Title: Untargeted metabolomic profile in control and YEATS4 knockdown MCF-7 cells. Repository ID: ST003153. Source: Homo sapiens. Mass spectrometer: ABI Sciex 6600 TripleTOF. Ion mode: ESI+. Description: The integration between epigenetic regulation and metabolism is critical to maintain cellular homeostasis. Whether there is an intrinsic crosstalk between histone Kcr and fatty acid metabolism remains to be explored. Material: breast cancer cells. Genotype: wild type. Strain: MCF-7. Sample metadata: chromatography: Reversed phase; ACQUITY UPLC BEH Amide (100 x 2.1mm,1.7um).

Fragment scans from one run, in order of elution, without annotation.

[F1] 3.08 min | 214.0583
54.9854 27
56.9610 14
60.0447 14
76.9313 14
98.0598 14
98.9791 100
107.0510 14
142.9236 12
143.1740 12
147.1138 12
149.9381 12
150.8516 12
152.1611 12
154.9352 27
167.0061 14
172.0785 14
181.1416 14
191.9958 14
194.7886 14
197.0961 14
198.0819 14
212.1019 14

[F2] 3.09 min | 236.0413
74.9352 50
84.0187 50
92.9715 50
98.9763 50
112.9254 50
120.0813 100
126.0521 100
128.0337 50
133.0416 100
136.0803 50
148.1110 50
154.9370 50
159.0787 50
159.8133 43
159.9608 43
160.1137 50
162.2029 43
163.0237 43
177.1482 100
191.0972 50
218.1579 50
219.1637 50

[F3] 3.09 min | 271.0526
97.9958 7
124.0092 100
138.0250 7
142.0211 10
186.0334 19

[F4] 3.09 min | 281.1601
45.0335 20
50.0592 20
52.9884 20
56.9451 20
57.0745 20
58.0759 20
73.0494 20
85.9842 20
86.1003 20
97.9944 20
98.9777 60
100.1191 20
106.0688 20
123.0377 20
124.0108 60
126.9911 20
136.0639 60
149.0326 40
151.0381 40
152.0761 100
186.0391 40
198.9849 40

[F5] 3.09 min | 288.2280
60.0828 8
85.0304 100
127.1162 4
144.1088 4
192.9629 4
229.1555 4
288.2242 6

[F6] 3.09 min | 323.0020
70.0009 10
85.0304 21
98.9805 31
135.0560 10
146.9145 10
147.0252 10
190.1328 10
207.9147 9
209.9522 9
210.0601 9
213.9480 9
214.9379 9
216.0705 9
217.9898 9
222.1217 10
228.0973 10
236.0463 10
240.9949 100
259.0088 10
305.2732 10
306.1972 31
311.3039 10

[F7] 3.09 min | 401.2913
72.0856 33
80.9997 33
86.1055 33
98.9749 33
185.1718 100
189.1246 67
209.9522 33
244.7467 33
244.8742 33
250.7835 29
251.9845 29
253.1928 29
254.1733 29
256.3198 29
257.0087 29
258.9093 33
259.2395 29
272.1355 33
305.9464 33
325.3547 33
347.4288 67
366.6800 33

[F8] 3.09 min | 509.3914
86.0990 9
104.1066 9
138.8849 9
146.0198 9
154.1036 9
184.0814 100
204.2047 9
230.0137 9
251.9823 9
275.1158 9
280.9342 9
319.1963 9
320.2115 8
321.6667 8
323.2996 8
324.1922 8
326.2933 8
333.9048 8
338.2072 8
380.8239 9
385.1915 9
419.3552 9

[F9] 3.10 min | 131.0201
42.0361 86
43.0425 86
43.9666 86
46.9038 86
48.9734 86
50.9531 86
52.8954 86
56.9217 86
57.0342 86
59.9282 86
60.9410 100
63.0824 86
64.9477 86
70.9163 86
71.0536 100
72.0785 100
73.0806 86
74.1017 86
75.0386 86
76.0414 86
77.0423 86
104.0650 100

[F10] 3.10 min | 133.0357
44.0506 86
45.0363 86
48.0036 86
48.9763 86
49.9400 86
55.0573 86
55.8916 86
57.0321 86
60.0686 86
61.0101 86
64.9727 86
68.9525 86
74.9267 100
75.0642 86
77.0373 86
78.0360 86
81.9600 86
83.1091 86
86.9290 86
91.0893 86
92.0657 86
92.9809 86

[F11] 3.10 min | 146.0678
42.0133 29
43.0176 100
48.0163 29
50.9471 29
51.8934 29
54.0443 29
54.9896 29
56.0493 33
58.9110 29
59.0513 29
61.0090 33
62.9050 29
65.9950 29
66.9254 33
67.0335 29
70.0679 29
87.0483 67
91.0572 33
92.0590 100
99.0476 33
118.0662 33
129.0470 67

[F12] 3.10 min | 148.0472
42.0333 7
44.0506 50
57.9870 7
58.9973 100
76.0218 6
85.0109 36
86.9932 13
89.0076 4
105.0033 4

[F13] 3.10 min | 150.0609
41.0379 12
42.0351 12
44.0496 50
45.0335 12
47.9043 12
53.0406 25
56.0535 12
58.9973 37
60.9926 100
65.0361 25
66.0065 25
67.0530 37
68.0301 12
70.0703 12
77.0324 12
85.0122 50
87.0089 25
88.9891 25
92.0536 12
93.0378 12
94.0668 25
96.0826 25

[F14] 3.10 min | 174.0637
61.0167 7
130.0676 100
147.0558 7
157.0802 22

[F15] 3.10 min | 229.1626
80.8720 11
82.0682 11
84.0857 100
84.9941 11
98.9777 23
102.9170 11
109.0963 11
146.9263 23
161.1753 10
161.8611 10
162.1026 10
163.0075 10
166.9607 10
167.9482 10
169.1250 10
170.0565 10
172.0914 10
173.1346 10
174.8623 10
176.0276 10
176.9275 10
179.0443 10

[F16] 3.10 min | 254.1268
59.0502 6
73.0277 13
84.0831 13
97.8553 6
105.0724 6
110.0776 6
112.1397 6
118.0341 6
118.9827 6
131.0359 6
145.0754 6
153.9309 6
157.0678 6
170.7886 5
181.0224 6
194.1888 6
210.1415 6
211.0164 6
212.0752 6
213.0772 13
226.0980 6
254.1261 100

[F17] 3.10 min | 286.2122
46.0654 6
67.0576 6
85.0290 100
125.0961 6
144.1071 6
227.1410 8
286.2091 8

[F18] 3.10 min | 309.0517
59.0610 100
85.0316 17
108.0142 17
120.0120 9
122.0746 9
132.9265 9
136.0639 9
140.0034 9
142.0060 17
170.0694 17
182.9999 9
185.9911 9
198.1649 7
199.0740 7
199.2168 9
201.0021 7
207.9409 9
223.9834 9
227.0033 17
228.2097 9
230.0861 9
249.0504 9

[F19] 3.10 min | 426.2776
44.0506 34
52.0048 15
56.0304 15
57.0681 17
59.0643 17
101.9796 17
105.0955 17
148.0494 17
238.9745 17
255.9058 17
276.2404 17
277.8005 17
277.9528 17
283.9620 17
285.2565 100
289.2294 17
311.7230 17
319.9800 17
338.0107 17
365.3141 17
413.8104 17
426.2818 17

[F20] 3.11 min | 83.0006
41.0695 7
42.0342 100
44.9270 7
46.0225 7
51.0444 7
51.9379 7
53.9968 7
54.9552 7
56.0514 7
60.9991 7
69.0786 7
72.0093 7
74.9060 7
75.9471 7
76.0586 7
77.0349 7
78.9000 7

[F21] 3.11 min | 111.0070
54.0360 11
56.0514 5
81.0465 57
82.0542 100
83.0617 17

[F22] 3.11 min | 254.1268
47.9345 4
73.0289 4
81.0465 4
82.0555 7
117.0696 7
135.0853 4
136.9949 4
137.9936 4
154.9264 4
157.0573 4
169.0921 4
178.8281 3
183.0588 3
184.9538 3
185.9758 3
186.0985 3
188.2153 3
192.1145 4
212.0834 4
213.0854 4
224.8129 4
254.1261 100

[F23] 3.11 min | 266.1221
67.0576 6
82.0300 6
94.0668 6
98.9790 19
100.0445 14
106.0688 6
113.0463 6
122.0637 6
136.0688 49
137.0673 11
150.0603 100

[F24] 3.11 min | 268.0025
136.0672 100

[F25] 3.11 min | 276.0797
46.0683 14
57.0342 14
58.9056 14
89.9728 14
98.9790 14
125.0977 14
136.0655 100
140.0583 14
149.0085 14
163.8015 12
164.1452 14
165.1425 12
167.0242 12
169.0208 14
193.9127 14
200.8845 14
205.0732 14
215.9465 14
232.0879 14
233.1596 14
248.0866 14
258.0709 27

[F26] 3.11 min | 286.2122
60.0828 13
85.0316 100
97.1047 8

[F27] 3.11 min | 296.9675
42.0315 11
50.9200 9
56.9864 9
59.0610 9
79.0548 11
85.0342 11
136.0803 11
150.0620 11
154.9404 22
173.0477 11
196.9501 33
198.0047 9
198.1293 9
199.1137 9
200.9921 22
205.2443 9
206.0867 9
206.2401 9
214.9605 100
236.2471 11
250.0606 11
265.0302 11

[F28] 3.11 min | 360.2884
43.0204 11
55.0448 11
60.0828 34
85.0329 100
97.1047 11
103.0411 23
111.0781 11
119.0885 11
144.1054 11
145.0602 23
154.9211 11
172.9460 23
189.8054 11
196.9560 23
197.0645 11
204.0962 11
214.9605 23
245.2305 11
258.9815 11
283.1928 23
283.3064 11
360.2896 57

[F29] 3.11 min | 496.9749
138.1439 25
163.1295 25
180.9827 25
184.0794 25
256.9793 100
266.9004 25
294.8855 21
297.8492 21
299.9704 21
300.2723 21
307.1372 21
307.3515 21
315.2314 21
318.1776 21
321.3012 25
338.9958 50
360.2709 25
394.9364 25
401.0399 25
414.9748 50
432.9466 25
438.8059 25

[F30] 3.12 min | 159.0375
40.9444 4
41.9350 4
45.9444 4
46.0540 4
50.0711 4
51.0244 4
52.9373 4
53.9431 4
54.9854 48
56.9652 10
71.9520 29
76.9288 15
81.0490 5
95.0658 5
97.0437 5
98.9790 100
100.0810 5
111.0588 5
116.9875 5
130.0692 10
132.0868 10
148.8593 5

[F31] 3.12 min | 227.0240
54.9854 50
56.9620 50
59.0599 50
70.0620 50
72.9425 50
74.9327 100
85.0018 100
88.0832 50
96.0467 50
98.9776 100
103.0125 100
120.0566 50
123.0158 100
125.9873 43
127.9764 43
133.1064 43
139.8288 43
141.8502 43
144.9197 43
146.1522 43
169.1395 50
210.0925 50

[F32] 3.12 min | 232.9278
68.0023 43
69.0493 43
69.9527 43
71.0453 43
74.0606 43
77.9305 43
82.9810 50
88.0410 43
89.9301 43
98.9790 100
100.0459 50
134.0810 50
139.0853 43
140.1547 43
144.9315 50
145.0567 43
146.0690 43
150.0275 43
160.0798 50
183.9478 50
188.1342 50
215.1150 50

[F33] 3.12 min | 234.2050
45.0344 88
55.0542 35
80.0589 18
83.0553 35
88.0793 18
98.9804 35
101.0662 35
108.0113 18
111.0470 88
133.0674 18
134.0663 18
147.0984 18
150.1326 70
151.1502 15
155.0716 100
161.0753 18
166.0195 18
173.0846 88
175.1300 18
191.1631 53
216.1241 18
217.1024 18

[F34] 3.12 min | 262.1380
45.0354 50
59.0610 50
73.0289 100
87.0797 50
95.0535 50
98.0264 100
98.9790 50
100.9786 100
102.9683 50
113.0597 100
116.0379 50
124.0796 100
138.9776 50
142.0947 50
150.1188 50
155.0768 100
156.1041 43
158.1034 43
161.0771 43
177.1144 50
184.0946 50
202.1293 50

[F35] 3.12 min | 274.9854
90.0501 33
98.9790 100
107.0902 33
124.0764 33
130.0692 33
133.0642 33
148.8936 33
159.0006 33
161.0789 33
166.0249 33
173.0661 33
174.9013 29
175.8449 29
176.0947 33
176.9948 29
184.0794 33
193.8168 33
214.9254 33
256.9635 33
257.0897 33
257.2677 33
257.7729 33

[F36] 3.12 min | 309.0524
59.0599 100
72.9545 8
101.0648 8
122.0761 8
124.0013 8
135.0657 8
136.0704 8
140.0067 17
141.0880 8
142.0009 8
163.9868 8
170.0712 17
186.0007 17
186.1061 7
188.0764 8
210.0783 8
227.0202 8
233.2046 8
245.0588 8
274.8918 8
292.0926 8
297.2358 8

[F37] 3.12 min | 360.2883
58.9120 4
60.0839 9
64.9013 4
72.0832 4
85.0290 100
96.9316 4
98.9734 9
103.0439 4
125.0992 4
127.9843 4
144.1121 4
144.9095 4
145.0534 13
163.1528 21
181.1736 4
196.9579 4
214.9583 17
232.2591 4
256.9792 17
258.9724 4
274.9897 4
360.2895 38

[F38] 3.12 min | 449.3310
85.0355 33
170.0638 33
184.0794 33
248.0113 33
274.7078 29
276.0838 29
279.9996 29
282.0894 29
282.3444 29
284.0709 29
284.2485 29
286.9466 29
287.3038 29
288.0260 29
293.2851 29
293.8678 29
304.8312 33
308.3081 100
332.7371 33
360.2895 67
384.3174 33
388.8380 67

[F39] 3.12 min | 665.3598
120.0828 18
133.0674 9
232.2870 9
261.1685 18
314.0447 9
321.1399 27
329.8083 9
345.2343 9
385.1499 9
406.2435 9
434.2165 100
443.3245 9
475.2361 9
494.1021 8
495.7342 8
496.4259 8
533.2896 27
534.9168 9
553.3333 9
613.8013 9
639.0305 9
642.4919 9

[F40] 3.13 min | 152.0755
40.9488 7
46.9385 7
49.9817 7
56.0703 7
59.9445 7
62.9128 7
65.0418 33
65.9265 7
66.0453 8
67.0553 16
68.0533 7
77.0385 8
79.0573 8
92.0522 82
93.0595 33
106.0673 8
107.0771 25
108.0858 100
124.0811 8
132.0545 8
135.0428 8
152.0760 41

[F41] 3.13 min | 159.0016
41.0289 14
42.9466 12
44.0487 12
44.9769 12
54.9875 54
56.0135 12
56.9387 12
58.0897 12
59.0610 12
61.0310 12
65.0361 12
68.0533 14
71.9544 27
76.9288 41
91.0558 27
92.0549 14
95.0603 14
98.9748 100
115.0529 14
131.0696 14
132.0820 27
156.9921 14

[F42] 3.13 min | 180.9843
54.9864 8
71.9520 5
98.9776 100

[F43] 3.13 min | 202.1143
55.0542 50
69.0739 50
79.0336 50
82.0134 50
86.0467 50
98.9790 100
100.9730 100
102.9740 100
111.0114 50
121.1029 50
122.1041 50
133.9525 43
134.0810 43
138.0744 43
139.0256 43
141.1230 43
142.0444 43
143.9569 43
149.1698 50
161.0807 50
167.0587 50
192.9217 50

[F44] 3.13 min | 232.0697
46.0683 33
72.0808 33
74.9278 33
98.9776 100
130.8879 33
146.1166 29
146.8820 33
149.0497 29
149.8348 29
155.1101 29
156.1006 29
156.8723 29
157.8331 29
158.9917 29
160.0212 33
161.0950 29
162.0310 29
164.9510 29
166.0575 29
173.8602 33
187.0890 33
193.9831 33

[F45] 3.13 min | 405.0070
98.9790 67
104.9874 33
136.0622 67
162.8352 33
180.9807 33
214.9583 67
229.1384 33
245.1688 33
254.7448 29
255.2048 29
256.9770 100
259.9300 29
260.8439 29
262.9727 29
264.7991 33
271.1069 33
278.9095 33
286.9918 33
298.3660 33
316.1077 33
323.2438 33
385.8369 33

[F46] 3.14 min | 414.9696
134.0501 12
204.0379 12
214.9583 12
244.1444 12
256.9702 100
274.7777 11
274.9781 12
276.8456 11
277.1567 11
277.2971 11
279.0457 11
281.0164 11
281.1743 11
284.8507 11
287.3157 11
288.9211 11
294.1425 11
294.8009 11
295.0688 11
295.9144 11
328.8137 12
355.1065 12

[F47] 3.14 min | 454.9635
76.0377 25
77.0682 25
80.8973 25
81.0250 25
93.0148 25
98.9217 50
99.9658 25
113.8561 25
129.0949 25
157.9320 25
169.1725 25
179.9518 25
183.1482 25
191.9392 25
204.0901 25
211.1470 25
214.9645 50
230.2054 25
256.9860 25
296.9718 50
342.2483 75
372.9606 100

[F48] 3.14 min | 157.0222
43.0204 13
46.0044 13
48.0426 13
54.9854 15
56.9641 13
58.9951 13
60.0752 13
66.0750 13
67.9235 13
68.9419 13
69.9621 13
71.9532 31
74.9327 100
79.9897 13
80.0954 13
81.0642 13
82.0173 13
82.9951 13
84.0650 13
94.0532 15
98.9776 100
130.0692 31

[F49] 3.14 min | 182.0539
54.9864 10
71.9556 5
83.0002 9
98.9790 100
99.9827 33
111.0085 6

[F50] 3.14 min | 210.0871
41.0397 17
44.0533 17
45.0382 17
54.9864 17
57.0331 17
59.0513 85
70.0667 85
73.0782 17
80.0526 17
88.0779 85
92.0522 51
98.9790 51
99.9799 17
106.0919 51
108.0347 17
118.0891 51
122.0218 17
123.0142 68
148.0528 34
150.0603 34
152.0743 100
210.0865 68

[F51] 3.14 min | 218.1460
118.0693 14
145.0788 100
147.0643 7
157.0819 7

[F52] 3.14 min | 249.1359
56.0493 100
60.0621 20
61.0123 80
72.0868 80
74.0642 20
104.0564 60
106.9434 20
118.0631 40
133.0432 20
140.0217 40
141.0413 20
145.0822 80
157.0766 20
163.9292 17
166.8554 20
168.0629 17
170.1170 17
170.7959 17
170.9925 17
184.8811 20
232.1671 20
233.1381 20

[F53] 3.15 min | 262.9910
72.0797 20
100.9829 20
104.9932 100
115.0228 20
116.8401 20
116.9875 20
124.0264 20
129.0534 20
147.0592 20
149.0857 20
173.0809 20
192.8300 20
199.1077 20
203.1096 20
206.0867 20
207.8518 20
212.1141 20
222.0735 20
232.0921 80
233.1038 20
235.1036 20
245.0963 20

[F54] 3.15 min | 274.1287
70.0632 15
72.0689 15
88.0766 44
98.9832 15
106.0586 15
121.0612 15
157.0872 29
170.0107 15
171.0292 15
173.0773 100
178.0321 15
183.9841 29
186.1176 15
207.1169 15
222.0462 15
228.1312 15
230.1074 29
232.9322 15
233.0974 15
256.2701 29
263.1027 15
274.1281 29

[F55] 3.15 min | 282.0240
55.9021 14
57.0660 14
59.0610 14
73.0337 14
98.9790 100
106.0384 14
110.0732 14
112.9955 28
121.1076 14
122.0761 14
125.0772 14
134.1038 14
136.0753 28
149.0531 14
151.0328 14
154.9211 14
157.0802 14
196.9658 14
199.9852 28
204.0480 14
226.1487 28
240.9970 28

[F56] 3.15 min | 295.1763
86.1002 58
91.0572 29
119.0486 29
120.0828 15
136.0786 100
147.0507 15
149.0343 29
178.0734 15
182.0809 15
190.8640 12
194.9199 12
198.8223 12
201.0459 15
204.1966 15
205.0409 12
206.1573 12
207.1837 12
207.9632 12
214.0712 12
214.8945 12
215.8804 12
216.1035 15

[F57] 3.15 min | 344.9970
60.0839 33
89.0660 33
98.9748 33
104.9975 100
130.9361 33
136.0737 100
198.9630 33
200.9463 33
210.0844 33
213.1100 33
218.9473 33
225.0110 33
225.9859 33
230.0818 29
231.7775 29
232.9129 29
236.9647 29
241.9798 33
243.9381 33
249.1280 33
260.1136 33
285.9405 33

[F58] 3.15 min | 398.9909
46.9549 13
98.9818 13
104.9990 13
111.0485 13
116.0879 13
125.8564 13
129.0534 13
170.7922 13
175.1840 13
180.9845 39
217.1708 13
225.8296 13
234.0553 13
255.2834 13
256.9703 100
283.1195 13
284.3268 13
285.9072 13
340.9392 13
350.9846 13
363.7444 13
378.7559 13

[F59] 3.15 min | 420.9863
72.0820 15
104.9918 60
177.9796 15
180.9845 45
199.0343 15
253.9738 15
256.9771 75
262.9887 15
274.9874 13
276.9322 13
277.9668 13
278.9260 13
279.8139 13
283.8957 13
285.7100 13
286.1402 13
286.7300 13
294.8686 15
320.7598 15
338.9751 45
376.2683 100
382.1220 15

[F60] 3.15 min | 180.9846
54.9885 7
71.9556 5
98.9790 100

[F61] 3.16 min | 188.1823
54.9875 6
71.9544 6
72.0797 8
98.9790 100
100.0768 6

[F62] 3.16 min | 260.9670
43.0277 7
50.0712 7
50.9290 7
55.0834 7
60.0556 7
71.9556 7
84.8891 7
87.8644 7
97.1047 7
98.9790 100
99.9827 14
101.9526 14
102.9683 7
106.9434 7
108.0128 7
113.0254 7
128.0511 7
130.0355 7
132.9848 7
141.0429 14
144.0902 7
146.0605 14

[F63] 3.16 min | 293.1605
56.0104 12
60.0556 12
84.0805 100
85.0303 12
97.1005 12
98.9790 24
101.0648 12
114.0722 12
124.0373 12
127.1478 12
134.0501 12
135.0445 12
144.9315 12
149.0274 24
151.1209 12
157.0520 12
165.0594 12
165.2111 12
166.8772 12
169.9209 12
170.0510 12
170.9263 12
